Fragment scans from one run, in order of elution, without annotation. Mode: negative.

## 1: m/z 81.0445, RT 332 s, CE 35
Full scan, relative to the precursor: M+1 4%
	81.045|100
	65.013|20
	64.018|6

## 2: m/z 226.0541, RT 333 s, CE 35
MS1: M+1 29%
	57.033|100
	156.012|95
	226.054|51
	141.001|18
	61.987|9
	92.049|9
	222.208|6
	222.218|6
	116.026|3

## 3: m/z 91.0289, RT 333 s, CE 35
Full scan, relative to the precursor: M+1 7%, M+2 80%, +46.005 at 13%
	91.029|100
	74.990|75
	50.002|23
	75.961|12
	59.966|10
	59.013|7
	80.947|3

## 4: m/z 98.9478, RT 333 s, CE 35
	98.948|100
	82.953|3

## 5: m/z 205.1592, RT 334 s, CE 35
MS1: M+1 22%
	205.159|100
	166.054|4
	56.995|3
	189.128|1
	59.984|1

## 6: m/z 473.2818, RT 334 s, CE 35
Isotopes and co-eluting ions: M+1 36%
	473.283|100
	205.159|6
	457.252|4
	227.016|1
	95.855|1
	402.948|1
	180.031|1
	64.970|1
	216.745|1

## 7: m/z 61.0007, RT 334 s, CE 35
	60.992|100

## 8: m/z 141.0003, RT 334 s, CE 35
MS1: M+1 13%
	74.993|100
	141.001|29
	63.961|28
	57.069|5

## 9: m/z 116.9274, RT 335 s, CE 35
	116.927|100
	99.925|19
	73.028|2
	90.009|1
	71.049|1
	57.033|1

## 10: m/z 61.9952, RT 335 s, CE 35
	61.987|100
	61.995|43
	60.992|1

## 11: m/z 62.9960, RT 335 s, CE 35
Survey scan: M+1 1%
	62.996|100
	60.992|1

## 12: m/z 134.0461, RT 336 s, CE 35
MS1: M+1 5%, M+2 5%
	134.046|100
	107.035|21
	92.024|4
	65.013|1

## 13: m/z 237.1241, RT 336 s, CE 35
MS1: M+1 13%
	237.124|100
	193.134|7
	150.128|1
	179.107|1
	83.918|1
	224.023|1
	224.013|1
	218.887|1
	191.119|1
	62.034|1

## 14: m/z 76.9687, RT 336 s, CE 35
	76.969|100
	59.966|3
	59.984|1

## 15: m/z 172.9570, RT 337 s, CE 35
	154.947|100
	172.957|33

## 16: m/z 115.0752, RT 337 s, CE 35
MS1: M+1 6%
	115.075|100
	71.013|11
	73.040|8
	71.049|8
	97.930|4
	59.052|4
	64.973|3

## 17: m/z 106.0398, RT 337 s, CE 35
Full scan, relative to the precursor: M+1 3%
	106.040|100
	65.013|14
	64.018|10
	59.995|2
	79.029|1

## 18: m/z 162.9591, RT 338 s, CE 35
	56.995|100
	122.967|44
	140.977|27
	121.051|25
	162.959|12
	136.051|5
	121.040|3
	108.060|3

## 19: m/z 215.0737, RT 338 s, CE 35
	215.074|100
	66.965|22
	149.116|11
	65.957|11
	147.100|8
	144.000|4
	93.053|4
	142.996|4
	92.049|4
	144.008|3

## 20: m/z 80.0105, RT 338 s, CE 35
	61.969|100
	51.113|69

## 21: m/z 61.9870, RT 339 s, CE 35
	61.987|100
	61.995|44
	60.992|1

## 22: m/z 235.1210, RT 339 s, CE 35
	235.121|100
	177.091|33
	218.094|14
	220.097|5
	217.087|4
	217.110|4
	207.139|3
	220.146|3
	190.099|2
	216.103|1

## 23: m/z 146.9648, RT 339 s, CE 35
	61.987|100
	119.024|4
	91.029|4
	105.044|4

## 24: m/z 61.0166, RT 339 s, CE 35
	60.992|100

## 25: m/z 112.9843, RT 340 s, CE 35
	68.995|100
	112.984|4

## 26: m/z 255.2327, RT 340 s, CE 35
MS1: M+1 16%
	255.233|100
	215.817|1

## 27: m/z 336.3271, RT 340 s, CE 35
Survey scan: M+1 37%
	336.327|100
	58.029|5
	274.880|4
	318.889|2
	294.268|2
	172.076|2
	77.049|2
	52.962|1
	106.998|1

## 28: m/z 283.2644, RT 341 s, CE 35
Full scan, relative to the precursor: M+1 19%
	283.264|100

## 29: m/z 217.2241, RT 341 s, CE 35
	60.048|100
	86.054|86
	58.941|81

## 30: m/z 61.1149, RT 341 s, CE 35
	60.992|100

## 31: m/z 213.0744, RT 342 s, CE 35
	213.078|100
	64.969|22
	149.116|13
	63.961|10
	147.100|8
	142.004|4
	141.001|4
	92.049|3
	93.053|3
	136.043|3

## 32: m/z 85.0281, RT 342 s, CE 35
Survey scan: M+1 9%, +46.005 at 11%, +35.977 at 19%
	85.028|100
	70.984|7
	71.038|7
	74.074|6

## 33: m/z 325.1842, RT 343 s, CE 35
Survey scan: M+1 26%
	325.185|100
	183.012|19
	218.129|5
	80.916|4
	166.054|3
	184.019|2
	218.141|2
	273.089|2
	83.069|1
	133.990|1

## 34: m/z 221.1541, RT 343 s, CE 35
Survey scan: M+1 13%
	221.154|100
	207.139|2
	164.083|1
	121.028|1
	127.075|1
	56.995|1
	205.123|1
	71.049|1

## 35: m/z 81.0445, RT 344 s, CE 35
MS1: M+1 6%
	81.045|100
	65.013|18
	64.018|5

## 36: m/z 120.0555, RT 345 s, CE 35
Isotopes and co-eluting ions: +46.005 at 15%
	120.056|100
	61.987|6
	93.033|5
	64.914|4

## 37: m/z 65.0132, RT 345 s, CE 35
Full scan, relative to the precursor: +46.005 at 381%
	65.013|100
	58.693|1
	55.161|1

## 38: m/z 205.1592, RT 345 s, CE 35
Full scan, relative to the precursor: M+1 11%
	205.159|100
	166.054|3
	56.995|3
	189.128|1
	59.984|1

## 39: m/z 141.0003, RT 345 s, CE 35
	74.993|100
	63.961|33
	141.001|24
	93.033|10
	92.987|6
	114.959|5
	56.080|5

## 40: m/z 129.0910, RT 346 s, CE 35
	129.091|100
	108.348|16
	54.161|14
	73.604|14
	59.700|13
	73.505|13
	121.452|13
	66.214|12
	52.779|12
	52.777|12

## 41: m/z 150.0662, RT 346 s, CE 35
	67.029|100
	108.056|84
	109.040|72
	150.067|71
	123.056|41
	73.909|40
	121.029|36

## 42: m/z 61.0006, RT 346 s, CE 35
	60.992|100

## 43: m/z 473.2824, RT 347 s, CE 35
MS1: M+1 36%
	473.283|100
	205.159|8
	457.253|4
	227.029|1
	282.165|1
	87.947|1
	142.862|1
	361.812|1
	134.174|1
	199.256|1

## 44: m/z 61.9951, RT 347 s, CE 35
	61.987|100
	61.995|42
	60.992|1

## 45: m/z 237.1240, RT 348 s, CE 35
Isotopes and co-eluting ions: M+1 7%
	237.124|100
	193.134|7
	220.017|1
	179.107|1
	205.051|1
	137.071|1
	233.987|1
	192.824|1
	76.924|1

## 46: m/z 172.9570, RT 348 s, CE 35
	154.946|100
	172.957|33
	132.056|3

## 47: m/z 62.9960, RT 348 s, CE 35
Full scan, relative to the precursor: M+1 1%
	62.996|100
	60.992|1

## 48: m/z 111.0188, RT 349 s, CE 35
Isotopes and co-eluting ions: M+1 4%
	111.019|100
	58.029|1
	65.045|1
	53.008|1
	98.078|1

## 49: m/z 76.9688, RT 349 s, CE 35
	76.969|100
	59.966|4
	59.984|2

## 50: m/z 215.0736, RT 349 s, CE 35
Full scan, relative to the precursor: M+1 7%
	215.074|100
	66.965|22
	149.116|13
	65.957|11
	147.100|7
	144.000|4
	144.008|4
	93.053|4
	159.011|3
	142.996|3

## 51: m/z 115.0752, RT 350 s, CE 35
	115.075|100
	71.049|7
	71.013|6
	73.040|5
	97.930|5
	50.029|4
	50.975|3

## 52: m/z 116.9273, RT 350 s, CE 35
	116.927|100
	99.925|20
	73.028|3
	90.008|2
	109.989|1
	57.033|1

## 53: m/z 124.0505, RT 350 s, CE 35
	81.045|100
	124.051|64
	61.987|5
	94.856|4
	65.072|3

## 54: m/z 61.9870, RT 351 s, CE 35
	61.987|100
	61.995|42
	60.992|1

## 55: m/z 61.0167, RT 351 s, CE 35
	60.992|100

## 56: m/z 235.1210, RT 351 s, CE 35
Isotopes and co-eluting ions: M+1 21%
	235.121|100
	177.091|36
	218.095|15
	220.098|5
	217.110|4
	217.087|4
	207.139|3
	220.147|3
	190.100|2
	221.259|2

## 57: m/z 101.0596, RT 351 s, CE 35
	101.060|100
	56.995|20
	60.992|7
	74.993|7
	57.033|6
	61.987|5
	58.029|5
	96.080|4

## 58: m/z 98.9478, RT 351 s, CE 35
	98.948|100
	82.953|2

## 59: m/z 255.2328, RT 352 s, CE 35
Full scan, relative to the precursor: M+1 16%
	255.233|100
	215.822|1

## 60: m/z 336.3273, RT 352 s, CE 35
	336.328|100
	58.029|5
	318.888|3
	274.882|2
	319.250|2
	330.409|2
	119.872|2
	114.064|2
	311.860|2
	104.858|2

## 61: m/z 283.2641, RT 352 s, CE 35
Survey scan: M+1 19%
	283.264|100

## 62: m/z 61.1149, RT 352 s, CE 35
	60.992|100

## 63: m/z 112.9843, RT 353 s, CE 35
	68.995|100
	112.984|4

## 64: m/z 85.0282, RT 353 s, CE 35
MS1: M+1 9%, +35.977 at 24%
	85.028|100
	77.004|6
	75.096|6
	64.888|5

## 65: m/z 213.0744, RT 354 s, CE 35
	213.078|100
	64.969|21
	149.116|11
	63.961|9
	147.100|7
	142.004|4
	141.001|4
	93.053|3
	92.049|3
	136.043|3

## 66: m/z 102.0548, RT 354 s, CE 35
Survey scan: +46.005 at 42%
	102.055|100
	73.028|66
	61.987|16
	67.918|4
	69.084|3

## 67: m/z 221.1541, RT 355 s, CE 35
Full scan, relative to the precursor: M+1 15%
	221.154|100
	207.139|1
	164.084|1
	121.028|1
	71.049|1
	127.076|1
	108.860|1

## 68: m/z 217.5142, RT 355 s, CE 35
	60.488|100
	67.607|98
	89.710|98
	133.564|94
	174.536|91
	112.516|91
	64.892|90
	86.445|89
	151.379|88
	70.617|86

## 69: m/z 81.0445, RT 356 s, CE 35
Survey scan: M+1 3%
	81.045|100
	65.013|19
	64.018|5

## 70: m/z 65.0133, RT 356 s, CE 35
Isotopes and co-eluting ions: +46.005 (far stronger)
	65.013|100
	64.006|2
	64.969|1
	65.038|1

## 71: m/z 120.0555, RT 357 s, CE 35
	120.056|100
	61.987|3
	79.029|3
	69.913|3
	93.033|3
	99.979|2

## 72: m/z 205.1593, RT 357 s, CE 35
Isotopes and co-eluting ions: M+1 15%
	205.159|100
	166.054|3
	56.995|2
	189.128|1

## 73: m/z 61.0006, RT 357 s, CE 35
	60.992|100

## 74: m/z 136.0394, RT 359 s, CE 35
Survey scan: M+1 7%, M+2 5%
	92.049|100
	136.039|78
	65.997|51
	64.958|31
	127.128|28

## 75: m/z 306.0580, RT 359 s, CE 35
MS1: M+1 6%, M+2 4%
	61.987|100

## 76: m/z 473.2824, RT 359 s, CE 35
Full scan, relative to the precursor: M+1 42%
	473.283|100
	205.159|7
	457.251|4
	462.674|1
	227.031|1
	385.254|1
	431.962|1
	427.417|1
	276.245|1
	416.707|1

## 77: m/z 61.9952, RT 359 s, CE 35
	61.987|100
	61.995|44
	60.992|1

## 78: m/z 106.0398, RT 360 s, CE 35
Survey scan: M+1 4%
	106.040|100
	65.013|14
	64.018|10
	79.029|1
	98.065|1

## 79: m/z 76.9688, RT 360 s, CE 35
	76.969|100
	59.966|3
	59.984|2

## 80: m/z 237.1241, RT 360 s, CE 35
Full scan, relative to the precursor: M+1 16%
	237.124|100
	193.134|6
	150.128|1
	179.107|1

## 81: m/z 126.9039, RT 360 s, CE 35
	126.904|100
	56.964|2
	75.873|2

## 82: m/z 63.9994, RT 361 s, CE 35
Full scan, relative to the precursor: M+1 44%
	63.999|100
	60.992|3
	50.074|3
	61.166|3
	51.987|3
	51.073|2

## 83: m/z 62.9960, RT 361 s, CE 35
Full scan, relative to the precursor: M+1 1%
	62.996|100

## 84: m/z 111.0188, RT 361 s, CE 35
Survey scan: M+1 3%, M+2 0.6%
	111.019|100
	55.921|1

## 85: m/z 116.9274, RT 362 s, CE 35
	116.927|100
	99.925|18
	73.028|3
	90.009|2
	74.024|1
	87.999|1
	86.953|1

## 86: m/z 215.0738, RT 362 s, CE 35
	215.074|100
	66.965|23
	149.116|13
	65.957|10
	147.100|8
	142.996|5
	144.000|5
	93.053|4
	144.008|3
	92.049|3

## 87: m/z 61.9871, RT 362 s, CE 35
	61.987|100
	61.995|43
	60.992|1

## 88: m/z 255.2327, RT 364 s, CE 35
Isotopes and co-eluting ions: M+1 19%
	255.233|100

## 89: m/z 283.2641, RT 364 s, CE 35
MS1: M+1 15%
	283.264|100

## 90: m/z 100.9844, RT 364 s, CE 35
	56.995|100
	60.992|47
	58.029|40
	57.033|20

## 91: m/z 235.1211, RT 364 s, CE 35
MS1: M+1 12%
	235.121|100
	177.091|34
	218.094|14
	220.098|5
	217.111|5
	217.086|4
	220.147|4
	207.139|3
	190.099|2
	216.103|2

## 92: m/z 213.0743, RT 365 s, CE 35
	213.078|100
	64.969|20
	149.116|12
	63.961|10
	147.100|7
	142.004|5
	141.001|4
	92.049|3
	93.053|3
	136.043|3

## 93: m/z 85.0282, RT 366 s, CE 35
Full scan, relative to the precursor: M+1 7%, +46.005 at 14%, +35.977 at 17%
	85.028|100
	80.033|4

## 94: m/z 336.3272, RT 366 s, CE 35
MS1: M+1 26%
	336.327|100
	58.029|4
	318.888|3
	274.880|2
	154.921|2
	328.828|2
	124.119|2
	265.184|2
	87.041|1
	77.997|1

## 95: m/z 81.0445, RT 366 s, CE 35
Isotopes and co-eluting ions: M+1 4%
	81.045|100
	65.013|20
	64.018|5

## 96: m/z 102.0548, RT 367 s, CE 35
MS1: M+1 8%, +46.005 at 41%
	102.055|100
	73.028|79
	61.987|11
	89.117|5

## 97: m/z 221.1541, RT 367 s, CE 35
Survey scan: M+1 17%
	221.154|100
	217.985|2
	217.972|1
	207.139|1
	127.075|1
	134.036|1
	164.084|1
	121.029|1
	205.123|1
	151.076|1

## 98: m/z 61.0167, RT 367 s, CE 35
	60.992|100

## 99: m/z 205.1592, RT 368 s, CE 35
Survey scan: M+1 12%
	205.159|100
	166.054|3
	56.995|1
	189.128|1

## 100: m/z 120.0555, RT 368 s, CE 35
	120.056|100
	71.932|5
	107.486|5
	96.820|5
	108.395|5
	98.488|4
	80.161|4
	62.878|4
	67.255|4
	64.655|4

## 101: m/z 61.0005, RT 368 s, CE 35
	60.992|100

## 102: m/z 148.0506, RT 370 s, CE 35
	133.038|100
	146.097|28
	92.049|25
	65.013|9
	142.023|7
	83.871|7
	77.940|6

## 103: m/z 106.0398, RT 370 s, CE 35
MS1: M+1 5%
	106.040|100
	65.013|14
	64.018|10
	59.995|2
	79.029|1

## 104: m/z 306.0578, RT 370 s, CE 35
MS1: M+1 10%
	61.987|100

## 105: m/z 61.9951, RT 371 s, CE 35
	61.987|100
	61.995|42
	60.992|1

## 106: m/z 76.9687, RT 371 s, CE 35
	76.969|100
	59.966|4
	59.984|2

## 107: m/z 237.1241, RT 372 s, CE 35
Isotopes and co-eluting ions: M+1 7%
	237.124|100
	193.134|5
	220.013|2
	150.128|1
	179.107|1

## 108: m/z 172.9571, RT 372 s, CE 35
	154.947|100
	172.957|34
	151.011|4
	76.969|3

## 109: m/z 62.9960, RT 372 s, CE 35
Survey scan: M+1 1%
	62.996|100
	60.992|1

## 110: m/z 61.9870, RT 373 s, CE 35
	61.987|100
	61.995|45
	60.992|1

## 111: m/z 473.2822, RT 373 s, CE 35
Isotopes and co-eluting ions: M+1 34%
	473.283|100
	205.160|7
	457.252|4
	191.920|1
	196.186|1
	77.041|1
	298.793|1
	123.866|1
	81.924|1
	59.962|1

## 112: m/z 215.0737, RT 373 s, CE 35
	215.074|100
	66.965|20
	149.116|14
	65.957|11
	147.100|8
	144.000|4
	93.053|3
	142.996|3
	144.008|3
	138.038|3

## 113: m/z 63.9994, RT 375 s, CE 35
	63.999|100
	56.848|2

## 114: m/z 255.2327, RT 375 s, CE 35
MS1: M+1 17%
	255.233|100

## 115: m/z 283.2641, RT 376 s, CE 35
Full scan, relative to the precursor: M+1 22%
	283.264|100
	221.270|1

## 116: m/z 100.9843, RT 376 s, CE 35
	56.995|100
	60.992|36
	84.950|24
	83.070|16
	55.005|15
	50.035|14
	52.070|14

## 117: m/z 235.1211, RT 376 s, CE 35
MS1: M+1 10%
	235.121|100
	177.091|33
	218.095|13
	220.098|5
	217.111|4
	217.087|3
	207.139|3
	220.147|2
	190.099|2
	216.102|2

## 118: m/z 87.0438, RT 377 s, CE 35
	87.044|100
	75.969|3
	68.054|3
	53.973|2

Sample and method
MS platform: Q Exactive
Sample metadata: run type: standard; material: standard mix of compounds in water; method: HILIC negative mode DDA; sample source: Standards; chromatography: HILIC; SeQuant ZIC- pHILIC (150 x 2.1mm,5um)
Project: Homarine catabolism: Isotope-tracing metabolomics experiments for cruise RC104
